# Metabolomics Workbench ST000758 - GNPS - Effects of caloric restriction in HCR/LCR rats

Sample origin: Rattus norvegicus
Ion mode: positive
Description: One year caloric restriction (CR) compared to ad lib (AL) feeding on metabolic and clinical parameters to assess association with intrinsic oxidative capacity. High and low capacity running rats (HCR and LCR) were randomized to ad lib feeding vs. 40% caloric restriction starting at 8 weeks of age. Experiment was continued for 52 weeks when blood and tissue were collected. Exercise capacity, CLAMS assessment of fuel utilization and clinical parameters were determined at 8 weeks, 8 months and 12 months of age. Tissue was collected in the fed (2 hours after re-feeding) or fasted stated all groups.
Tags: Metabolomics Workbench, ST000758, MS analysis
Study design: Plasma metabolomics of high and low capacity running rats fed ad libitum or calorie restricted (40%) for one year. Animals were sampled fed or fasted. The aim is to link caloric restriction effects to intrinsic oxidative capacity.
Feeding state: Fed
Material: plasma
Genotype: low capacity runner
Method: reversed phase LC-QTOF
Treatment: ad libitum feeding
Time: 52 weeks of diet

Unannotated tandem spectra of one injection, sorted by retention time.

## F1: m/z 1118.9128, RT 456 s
strong (>30%): 1118.9032 568.4745 551.4457 369.3525
medium (5-30%): 1100.8101 728.5611 616.4937 183.1023
weak (<5%): 1101.7633 549.4871

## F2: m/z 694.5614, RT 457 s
strong (>30%): 694.5585 579.5343 575.5018
medium (5-30%): 677.5463 421.2942 397.2927 383.3302 369.3514
weak (<5%): 607.3962 551.3260 549.4867 495.2635 395.2830

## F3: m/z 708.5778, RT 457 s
strong (>30%): 708.5767 575.5003 435.3092
medium (5-30%): 411.3107
weak (<5%): 437.3286

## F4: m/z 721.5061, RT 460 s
strong (>30%): 721.5068
medium (5-30%): 580.5364 370.3548 369.3507 59.0631
weak (<5%): 719.2502 719.1895 704.5698 704.5527 703.5936 686.5579 668.5487 661.5542 602.5259 576.5114 424.3187 423.3107 422.2975 421.2949 384.3351 383.3288 371.3572 368.3375 353.2313 335.2246 318.2133 317.2120

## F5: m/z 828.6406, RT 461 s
strong (>30%): 666.6369 648.6276
medium (5-30%): 369.3517 184.0723
weak (<5%): 811.6051 649.5140

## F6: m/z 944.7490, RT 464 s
strong (>30%): 944.7438
medium (5-30%): 927.7265 909.7056 891.7064 645.4664 631.4954 629.4795 599.5082
weak (<5%): 927.6765 908.7408 891.7509 884.6409 873.7212 809.6169 771.6301 653.4792 647.5165 633.5141 629.4454 627.4689 617.5117 609.4501 605.4756 601.5209 591.4899 577.5134 575.4902 491.3733 369.3541 293.2184

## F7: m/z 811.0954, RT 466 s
strong (>30%): 751.5811 627.5867 184.0736
medium (5-30%): 793.6004 790.6235 775.5988 750.5732 626.5834 575.5091 477.3174 369.3517
weak (<5%): 752.5737 577.5129

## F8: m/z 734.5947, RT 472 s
strong (>30%): 369.3520
medium (5-30%): 717.5462 716.5751 699.5311 676.5679 601.5192 575.5044 437.3257 383.3686 349.2006 331.1902 308.2213 184.0738
weak (<5%): 461.3225 435.3102

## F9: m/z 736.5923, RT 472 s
strong (>30%): 736.6001 369.3523
medium (5-30%): 719.5636 701.5505 575.5031 463.3409 439.3434 333.2056
weak (<5%): 367.3362 351.2178

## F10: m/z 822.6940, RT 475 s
strong (>30%): 577.5208 549.4129 523.4044
medium (5-30%): 805.6606 805.6232 805.5967 804.6641 804.6260 787.6369 787.5955 769.6365 764.6271 763.5770 763.5220 762.5017 745.5969 615.5897 605.5461 601.5397 579.5212 575.4997 573.4914 549.3624 531.4011 523.3849 505.3828 489.3538 465.3661 465.3406 393.2040 391.1762 369.3576 247.2475 211.1321 184.0722 102.1299

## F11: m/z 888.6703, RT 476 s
strong (>30%): 871.6620 853.6779 801.6800
medium (5-30%): 871.6132 870.7247 870.6790 853.6320 835.6904 835.6476 829.5527 828.6363 821.6372 787.6076 729.5646 643.4591 631.5616 617.4451 613.4798 605.5396 603.5331 597.4276 591.4111 577.5180 543.3904 520.3643 369.3489 184.0722
weak (<5%): 787.6635 615.4158 602.5180 579.5204 575.4993 573.4548 571.4254 555.4094 553.3657

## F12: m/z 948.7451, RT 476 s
strong (>30%): 931.6983 913.7385 913.6955 895.7264 558.4897 391.2840 369.3506
medium (5-30%): 930.7743 930.7341 930.6875 888.6414 877.7283 870.6271 813.6517 771.6120 675.4500 637.4823 633.4996 631.4857 629.4753 619.5255 617.5037 615.5058 615.4859 613.4769 603.5357 601.5180 599.5056 589.4871 573.4936 533.4144 531.4031 493.3914 491.3743 277.2175 149.0224

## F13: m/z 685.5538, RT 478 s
strong (>30%): 685.5558 369.3496
medium (5-30%): 668.5970 552.5118 317.2129
weak (<5%): 683.3810 412.3106 411.3078 287.2740 243.2117 161.1337 147.1166

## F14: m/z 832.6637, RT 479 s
strong (>30%): 832.6593
medium (5-30%): 577.5171 575.5033 559.3979 535.3978 533.3832
weak (<5%): 815.6452 815.6180 814.6526 814.5532 797.6349 797.6002 779.6296 772.6094 719.5748 603.5496 603.5317 601.5012 561.4076 545.3730 541.3943 517.3790 515.3763 369.3470 313.2718 223.1334 184.0746

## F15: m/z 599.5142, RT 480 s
strong (>30%): 599.5128 231.0993
medium (5-30%): 369.3553 59.0626
weak (<5%): 397.3882

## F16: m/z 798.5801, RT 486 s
strong (>30%): 780.6682 618.6165
medium (5-30%): 636.6335 600.6054 577.5189 391.2855 369.3512 264.2692
weak (<5%): 763.6342 493.3902 465.3604 465.3143 149.0241

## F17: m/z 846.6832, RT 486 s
strong (>30%): 846.6707
medium (5-30%): 684.6448 666.6386 603.5358 573.4032 547.3964
weak (<5%): 829.6808 829.6358 811.6720 811.6397 810.6631 793.6252 788.6432 788.5956 786.6291 786.6014 759.5767 759.5378 758.5774 721.6173 696.5753 661.6199 648.6251 605.4808 601.4447 591.4667 589.5153 577.5121 573.4341 555.3998 549.4232 519.4348 369.3480 184.0715 88.1127

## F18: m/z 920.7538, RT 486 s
strong (>30%): 920.7473 885.7155
medium (5-30%): 903.7266 867.7045 629.4759 603.4639 577.5154 575.4968
weak (<5%): 903.5106 902.7128 849.7140 747.6146 647.4747 611.4661 605.4808 587.4556 491.3799 369.3535 291.1962 273.1835

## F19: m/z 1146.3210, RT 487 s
strong (>30%): 1146.3169
medium (5-30%): 1111.2882 503.1027 445.1252 429.0857 371.1063 355.0705 341.0181 281.0532
weak (<5%): 1111.3439 1095.2527 1086.6521 785.6359 651.1628 577.5253 577.4996 577.1351 551.5021 519.1486 519.1268 415.0461 370.3557 369.3527 359.0414 299.0690 297.0751

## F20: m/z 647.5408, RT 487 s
strong (>30%): 629.6022
medium (5-30%): 647.5336 611.5893 265.2720 264.2676 263.2547 262.2506
weak (<5%): 369.3486

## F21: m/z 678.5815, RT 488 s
strong (>30%): 678.5779
medium (5-30%): 369.3517 88.1136
weak (<5%): 661.5867 661.5684 661.5057 660.6359 386.3455 384.3383 383.3309 370.3536 310.2018 293.1751 275.1631 203.1790

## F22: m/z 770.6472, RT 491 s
strong (>30%): 735.6098 577.5179
medium (5-30%): 703.5522 437.3246 411.3107 371.3581 370.3537 369.3502

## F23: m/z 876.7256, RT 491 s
strong (>30%): 876.7233
medium (5-30%): 841.6917 717.5626 613.4859 561.4481 547.4730
weak (<5%): 873.9435 859.6960 858.7070 823.6767 816.6183 759.6185 741.6270 741.5968 631.4799 603.4475 589.4680 587.4719 585.4505 577.4437 575.5010 559.4448 557.4741 549.5037 531.4131 505.3813 493.3939 489.3612 479.3690 439.3436 285.2401 277.2143 184.0737

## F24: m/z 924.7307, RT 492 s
strong (>30%): 924.7201
medium (5-30%): 907.6935 889.6899 629.4751 627.4567 597.4840
weak (<5%): 906.7092 871.7533 871.7251 871.6818 749.6283 747.6107 741.5629 651.4613 635.4624 633.4999 633.4496 625.4374 615.4956 609.4456 607.4935 599.5046 589.4824 578.4409 577.5151 575.4970 573.4889 549.4891 547.4705 533.4219 507.4008 493.3882 467.3716 369.3515 313.2733 293.2094

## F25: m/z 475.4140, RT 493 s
strong (>30%): 475.4121 419.3557 149.0597 107.0494
medium (5-30%): 167.0693 163.1098
weak (<5%): 121.0689 71.0859

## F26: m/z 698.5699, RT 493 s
strong (>30%): 698.5671 369.3527
medium (5-30%): 663.5684 645.5546 367.3347
weak (<5%): 681.5538

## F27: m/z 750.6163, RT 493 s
strong (>30%): 750.6063 397.3817 369.3515
medium (5-30%): 733.5818 603.5319 577.5186 477.3550 451.3419 383.3679 351.2180
weak (<5%): 732.6130 715.5912 715.5458 697.5959 551.4962 463.3436 453.3676 449.3312 395.3657 333.2098 319.2356 243.2079 175.1505 161.1285 147.1161

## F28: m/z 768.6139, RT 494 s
strong (>30%): 768.6049 701.5481 369.3504
medium (5-30%): 397.3829 333.2057
weak (<5%): 736.5959 733.6194 719.5388 579.5113 398.3826 367.3319

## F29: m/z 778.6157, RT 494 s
strong (>30%): 778.6218
medium (5-30%): 761.6229 603.5329 505.3839 479.3366
weak (<5%): 776.1284 760.6078 743.6165 743.5662 720.5966 718.5773 579.5161 578.5277 577.5182 575.5038 533.4062 504.3775 503.3653 491.3719 481.3958 481.3479 478.3570 477.3324 477.3129 461.3677 437.3380 369.3485 341.2921 339.2910 184.0744 59.0629

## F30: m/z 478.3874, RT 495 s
strong (>30%): 478.3863 427.8309 88.1131
medium (5-30%): 427.3180 418.8190 401.2386 281.0521 264.2678
weak (<5%): 434.8539 427.3356
